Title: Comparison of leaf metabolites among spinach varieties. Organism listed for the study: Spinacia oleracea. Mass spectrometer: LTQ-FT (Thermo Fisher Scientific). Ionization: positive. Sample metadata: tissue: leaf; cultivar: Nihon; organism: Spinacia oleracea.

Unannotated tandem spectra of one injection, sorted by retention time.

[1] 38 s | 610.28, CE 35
major (over 30%)	448.24 397.25 398.23 449.19
moderate (10 to 30%)	578.31 195.10 436.25 577.20 366.24 368.22
minor (up to 10%)	437.25 365.22 369.29 236.18 592.24 196.16 174.17 237.22 593.24 434.13 224.17 348.12 349.35

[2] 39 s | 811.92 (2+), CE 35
major (over 30%)	737.12 681.03
moderate (10 to 30%)	789.10 680.10 738.00 1166.58 666.59 794.25
minor (up to 10%)	723.53 1165.48 1223.64 1164.47 1067.48 1066.47 722.72 1167.52 794.96 728.53 667.59 1222.58 1065.46 1221.77 781.40 995.51

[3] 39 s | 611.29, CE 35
major (over 30%)	450.15 399.24 449.22 398.25 579.29 397.22
moderate (10 to 30%)	448.22 195.11 367.22 438.26 366.21
minor (up to 10%)	196.12 437.22 369.26 370.20 236.12 365.18 436.22 368.27 593.20 197.20 578.18 237.27 594.30 337.28 338.33 435.28 382.21 224.12 380.98 174.09 175.14 192.22

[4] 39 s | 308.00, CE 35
major (over 30%)	280.02 244.10 266.00
moderate (10 to 30%)	202.01 245.17
minor (up to 10%)	208.11 175.15 209.12 238.02 216.14 180.08 223.09

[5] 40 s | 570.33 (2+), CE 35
major (over 30%)	541.48
moderate (10 to 30%)	561.50
minor (up to 10%)	492.04 505.80 539.32 483.04 539.94 506.51 449.05 548.33 440.16 408.36

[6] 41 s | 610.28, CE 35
major (over 30%)	449.21 398.25 448.24 397.26 578.24
moderate (10 to 30%)	195.15 366.22 436.26 577.18 369.24 437.18
minor (up to 10%)	365.19 236.21 368.24 196.26 435.35 592.28 434.15 237.24 593.31 224.21 337.28 381.17 348.28 354.26

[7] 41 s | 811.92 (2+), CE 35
major (over 30%)	737.48 680.94 736.71
moderate (10 to 30%)	788.98 680.18 1166.55 1165.58 794.15 723.25 666.93
minor (up to 10%)	1223.63 1067.52 728.42 666.20 1066.53 1222.63 1164.56 723.90 995.39 996.52 1065.56 682.00 722.36 781.31 1167.55 802.68 456.31 308.21 439.06

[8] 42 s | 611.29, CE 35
major (over 30%)	450.15 399.23 449.19 398.24 397.25
moderate (10 to 30%)	579.38 448.24 195.11 578.78 196.15 370.24
minor (up to 10%)	438.23 367.32 366.26 369.24 365.20 593.24 594.28 437.19 236.19 436.46 237.13 368.34 197.18 435.37 337.37 224.19

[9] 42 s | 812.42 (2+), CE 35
major (over 30%)	737.68 681.38 680.59
moderate (10 to 30%)	789.45 736.80 738.41 1166.53 1167.48 723.88 666.53 1165.51
minor (up to 10%)	667.38 723.20 794.98 729.06 1223.57 1067.42 794.28 1224.49 1066.40 1222.57 1164.75 1068.44 996.41 1168.65 679.84 724.53 995.50 308.23 728.10 1065.46 802.88

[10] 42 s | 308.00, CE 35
major (over 30%)	280.03 244.08 265.95
moderate (10 to 30%)	202.11 245.13 209.23
minor (up to 10%)	175.19 208.31 180.14 238.07

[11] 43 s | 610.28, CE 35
major (over 30%)	449.17 398.28 397.27 448.17 578.27
moderate (10 to 30%)	195.12 437.23 366.27
minor (up to 10%)	436.19 369.26 368.17 365.17 236.28 593.24 592.28 196.18 577.33 237.35 435.22 174.45 349.23 560.71 224.17 337.21

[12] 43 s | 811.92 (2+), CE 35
major (over 30%)	737.43 680.64 736.66
moderate (10 to 30%)	788.94 723.45 667.01 1166.58 681.42 1165.59
minor (up to 10%)	679.87 794.09 1164.64 1223.67 1222.83 1067.46 802.36 728.18 996.51 666.07 722.53 1066.50 728.81 1221.79 1167.67 789.73 795.12 995.42 738.40 1065.62 994.42

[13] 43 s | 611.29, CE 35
major (over 30%)	450.27 399.22 449.22 398.22 397.25 579.19
moderate (10 to 30%)	448.17 438.19 367.24 366.21 437.09 195.10
minor (up to 10%)	370.18 593.34 196.11 578.16 436.13 369.18 236.12 365.22 237.20 594.30 197.22 368.23 381.45 350.34 337.26 174.13 406.06 382.21 415.27 338.31

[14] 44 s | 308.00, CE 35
major (over 30%)	279.98 244.07 265.93
moderate (10 to 30%)	202.02 245.12 175.07
minor (up to 10%)	209.23 208.07 180.06 238.02

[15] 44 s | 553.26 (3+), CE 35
major (over 30%)	690.49 631.98 541.69 733.09 676.50
moderate (10 to 30%)	575.19 621.97 457.21 575.98 747.00 538.41 681.95 533.43 425.70 630.54 702.06 451.20 691.51 481.20 460.73 466.40 701.25 529.10 632.80 504.92
minor (up to 10%)	473.80 532.40 547.28 489.94 542.36 527.71 519.92 610.39 526.41 583.38 529.75

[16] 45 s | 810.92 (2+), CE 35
major (over 30%)	736.29 736.94 679.77 680.43 788.09
moderate (10 to 30%)	1164.52 666.03 722.60 1221.60 1165.49 793.16 1065.45
minor (up to 10%)	994.36 727.56 1222.62 1066.49 308.29 456.34 439.17 671.52 780.19 801.62 995.49 1358.72 538.16 1166.51 609.26 728.53

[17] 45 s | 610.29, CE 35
major (over 30%)	448.24 397.24 449.21 398.27
moderate (10 to 30%)	578.33 195.12 577.26 436.20 365.18 366.24 368.26
minor (up to 10%)	236.24 437.16 369.28 196.17 435.46 592.31 174.23 434.10 237.28 337.34 224.35 192.17 593.28 336.29

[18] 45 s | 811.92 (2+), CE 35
major (over 30%)	737.46 680.95 736.64
moderate (10 to 30%)	680.16 789.02 1166.53 666.95 723.60 1165.48
minor (up to 10%)	794.13 1223.52 1067.54 1164.60 1066.49 722.93 1222.54 728.43 1065.46 682.01 1167.60 788.41 729.06 995.47 665.92 1224.48 308.19 802.68 996.44 1221.67

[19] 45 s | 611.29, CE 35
major (over 30%)	450.12 449.23 399.15 398.21 579.32 397.20
moderate (10 to 30%)	448.21 367.23 438.12
minor (up to 10%)	195.19 196.30 437.15 366.17 236.17 370.12 237.28 369.23 578.31 368.30 593.29 197.29 594.22 365.10 436.26 435.42 174.28 400.17 406.22 582.36 225.22 577.07 307.18 338.35

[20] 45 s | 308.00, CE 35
major (over 30%)	280.07 244.03 265.95
moderate (10 to 30%)	202.09 245.12 209.21
minor (up to 10%)	208.07 175.17 238.07 180.11

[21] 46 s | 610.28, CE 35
major (over 30%)	449.30 398.22 448.22 397.22 578.31
moderate (10 to 30%)	195.13 366.29 437.24 368.19 436.18
minor (up to 10%)	369.22 365.16 236.25 577.18 196.24 237.18 224.13 593.29 435.26 174.29 192.21 381.15 561.18 348.18 414.36 592.26 337.20

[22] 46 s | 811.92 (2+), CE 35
major (over 30%)	737.53 680.95 736.79
moderate (10 to 30%)	680.16 788.78 666.70 1166.47 1165.46 723.25
minor (up to 10%)	794.11 789.58 1222.39 1067.40 1164.43 728.64 1223.59 1167.64 722.36 672.42 1065.63 723.95 802.47 794.76 1066.44 738.54 995.29 727.60 729.57 308.19 793.42 671.51 682.51 396.26 681.73 780.62

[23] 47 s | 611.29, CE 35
major (over 30%)	450.25 399.29 449.20 398.24 579.29 397.25
moderate (10 to 30%)	448.15 438.25 195.17 367.21 578.57
minor (up to 10%)	437.17 196.15 366.27 436.21 369.14 236.23 365.25 370.16 237.20 368.20 197.13 594.33 174.31 224.24 382.40 562.30 337.26 593.51 406.32 435.23 192.36 225.19 238.26 561.45

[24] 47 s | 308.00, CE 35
major (over 30%)	280.02 244.04 266.01 202.02
moderate (10 to 30%)	245.05
minor (up to 10%)	209.12 208.15 175.11 180.07 238.17

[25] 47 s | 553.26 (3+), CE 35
major (over 30%)	690.24 631.91 691.07 575.36 622.11 541.68
moderate (10 to 30%)	701.62 676.94 746.94 468.17 490.11 533.77 504.41 632.78 457.10 481.12 519.62 547.25 576.09 677.65 466.42 681.72 509.58 460.61 733.06 425.70 538.85 610.64 437.23 510.62 720.64 669.06 451.28 520.78 630.56
minor (up to 10%)	639.76

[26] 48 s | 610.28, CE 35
major (over 30%)	398.22 449.21 448.20 397.21 578.27
moderate (10 to 30%)	195.21 365.22 437.17 368.03 366.29
minor (up to 10%)	369.17 436.16 577.44 236.19 196.28 435.31 593.24 592.24 237.16 174.28 224.28 354.24 414.21 561.31 399.14 405.02 337.14 348.14 349.31 434.34

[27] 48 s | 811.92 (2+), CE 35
major (over 30%)	737.42 680.88 736.61
moderate (10 to 30%)	788.90 680.15 666.65 1166.45 794.09 1165.46
minor (up to 10%)	723.33 1223.61 1164.74 722.66 1067.40 728.46 1066.43 723.94 1222.57 738.37 1065.61 681.96 995.47 1167.56 667.43 994.52 996.49 794.98 308.18

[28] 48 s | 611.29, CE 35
major (over 30%)	450.18 399.25 449.25 398.24 579.27 397.30
moderate (10 to 30%)	448.29 195.13 438.22 437.21 366.21
minor (up to 10%)	196.22 367.22 370.23 369.21 236.24 436.13 578.41 368.29 237.28 594.41 365.13 593.10 197.23 174.22 336.20 350.27 415.20 338.21 238.35 224.30

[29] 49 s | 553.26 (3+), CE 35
major (over 30%)	690.52 632.00 541.71 732.96 575.23 681.93 529.24 533.37 425.94 676.48
moderate (10 to 30%)	451.36 457.03 747.06 538.79 702.06 701.35 724.46 460.90 677.41 481.60 621.71 622.49 576.01 442.81 639.34 632.79 680.23 636.76 660.33 468.15 610.38
minor (up to 10%)	520.11 691.40 490.11 529.97 667.56

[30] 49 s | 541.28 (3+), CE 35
major (over 30%)	736.52
moderate (10 to 30%)	491.32
minor (up to 10%)	509.67 680.05 525.68 497.74 737.43

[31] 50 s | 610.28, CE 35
major (over 30%)	449.22 398.22 448.21 397.22 578.30
moderate (10 to 30%)	195.13 366.14 577.44 437.20 436.16 365.18
minor (up to 10%)	369.26 236.15 368.19 196.19 593.17 592.29 561.35 175.13 174.22 337.19 192.20 435.22 336.21 237.23 367.29

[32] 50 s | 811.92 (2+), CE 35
major (over 30%)	737.58 736.88 680.86
moderate (10 to 30%)	788.93 680.11 794.10 1165.47 723.24 1166.53 666.26 667.05
minor (up to 10%)	1223.51 1066.46 728.49 1067.43 1164.45 1221.67 1222.66 995.42 682.03 722.38 802.46 724.01 1065.47 996.45 1224.47 1167.18 1360.60 1167.81 794.92 780.18 658.55 727.66 1138.56 683.26 1068.46

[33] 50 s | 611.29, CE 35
major (over 30%)	450.19 399.21 449.29 398.24 579.20 397.18
moderate (10 to 30%)	448.27 195.04 366.25 438.21 370.16 437.17
minor (up to 10%)	367.29 236.32 369.17 196.17 365.27 368.23 593.21 237.23 436.19 594.28 578.04 435.19 197.17 338.20 174.17 238.14 224.33 582.15

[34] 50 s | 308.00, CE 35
major (over 30%)	279.99 244.08 265.96
moderate (10 to 30%)	202.11 245.12
minor (up to 10%)	209.19 175.10 208.06 180.17 238.01 223.03

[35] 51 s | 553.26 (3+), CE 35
major (over 30%)	690.48 575.46 541.84 631.81
moderate (10 to 30%)	676.43 457.21 691.43 733.02 538.37 747.09 489.61 533.86 701.27 547.36 677.55 481.38 451.77 632.65 532.95 460.86 425.82 724.64 821.13 529.15 701.89 622.55 450.97
minor (up to 10%)	498.77 421.22 518.73 668.49 461.98 748.07 680.41 542.71 566.64

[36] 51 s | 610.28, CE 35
major (over 30%)	449.29 398.22 448.19 397.21 578.25
moderate (10 to 30%)	437.14 195.21 366.17 369.20
minor (up to 10%)	365.12 435.92 196.17 236.13 237.15 592.18 368.16 174.12 192.18 593.13 414.32 381.27 349.39 577.49

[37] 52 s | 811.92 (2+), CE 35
major (over 30%)	737.47 736.74 680.90
moderate (10 to 30%)	680.18 788.83 1166.53 794.10 667.16 1165.42 723.38
minor (up to 10%)	666.18 1223.49 1067.44 1066.42 722.75 728.20 1164.37 1167.62 1065.43 789.68 1222.47 995.44 738.45 724.08 802.50 729.02 715.10 671.56 308.24 682.09 672.37

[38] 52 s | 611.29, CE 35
major (over 30%)	450.20 399.26 398.34 449.24 579.30 397.26
moderate (10 to 30%)	448.20 195.14 438.29 367.31 370.22
minor (up to 10%)	437.28 366.26 369.23 196.13 578.62 365.20 236.16 237.16 593.32 436.31 368.29 594.36 197.12 562.15 435.30 337.24 175.19 238.29 338.30 174.21

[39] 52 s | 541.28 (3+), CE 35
major (over 30%)	736.47
moderate (10 to 30%)	491.32
minor (up to 10%)	509.67 525.80 680.34 679.69 497.69

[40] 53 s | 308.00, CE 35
major (over 30%)	279.97 244.08 265.95 202.11
moderate (10 to 30%)	245.07
minor (up to 10%)	209.10 208.09 175.12 238.00 180.15 223.07
